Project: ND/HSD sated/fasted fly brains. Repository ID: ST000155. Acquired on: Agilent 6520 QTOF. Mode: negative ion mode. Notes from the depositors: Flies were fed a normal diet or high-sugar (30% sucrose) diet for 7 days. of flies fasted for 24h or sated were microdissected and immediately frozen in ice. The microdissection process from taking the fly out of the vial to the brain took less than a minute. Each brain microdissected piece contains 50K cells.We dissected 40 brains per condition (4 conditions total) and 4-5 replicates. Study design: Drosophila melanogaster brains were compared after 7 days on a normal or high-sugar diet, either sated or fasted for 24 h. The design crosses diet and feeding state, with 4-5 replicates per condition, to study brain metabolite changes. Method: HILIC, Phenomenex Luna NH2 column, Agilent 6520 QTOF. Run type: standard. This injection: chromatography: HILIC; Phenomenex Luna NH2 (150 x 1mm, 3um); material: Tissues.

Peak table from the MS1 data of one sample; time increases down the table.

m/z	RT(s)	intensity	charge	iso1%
306.077	1239	6.6e2	-	-
655.950	1239	6.1e2	-	-
577.975	1239	5.9e2	-	-
416.958	1240	7.0e2	-	-
638.777	1240	6.3e2	-	-
150.043	1240	6.0e2	-	-
196.908	1241	9.4e2	-	-
380.905	1241	8.6e2	-	-
134.972	1241	7.1e2	-	-
259.018	1241	5.2e2	-	-
455.836	1242	7.4e2	-	-
364.892	1242	5.6e2	-	-
612.787	1243	8.0e2	-	-
519.847	1243	7.0e2	-	-
442.865	1243	6.5e2	-	-
193.057	1243	6.4e2	-	-
285.096	1243	5.8e2	-	-
494.939	1244	8.0e2	-	-
233.044	1244	6.3e2	-	-
248.975	1245	6.7e2	-	-
254.905	1246	9.3e2	-	-
198.955	1247	7.7e2	-	-
477.841	1247	6.4e2	-	-
517.851	1249	6.7e2	-	-
150.940	1251	9.0e2	-	-
579.821	1251	6.2e2	-	-
996.021	1252	9.5e2	-	-
500.837	1252	7.9e2	-	-
208.068	1252	7.1e2	-	-
364.892	1252	7.0e2	-	-
330.900	1253	8.6e2	-	-
260.919	1253	7.7e2	-	-
339.896	1253	5.2e2	-	-
329.032	1254	8.4e2	-	-
374.851	1254	6.5e2	-	-
288.910	1255	9.6e2	-	-
252.923	1255	6.5e2	-	-
259.920	1256	1.0e3	-	-
212.914	1256	7.7e2	-	-
416.269	1258	7.1e2	-	-
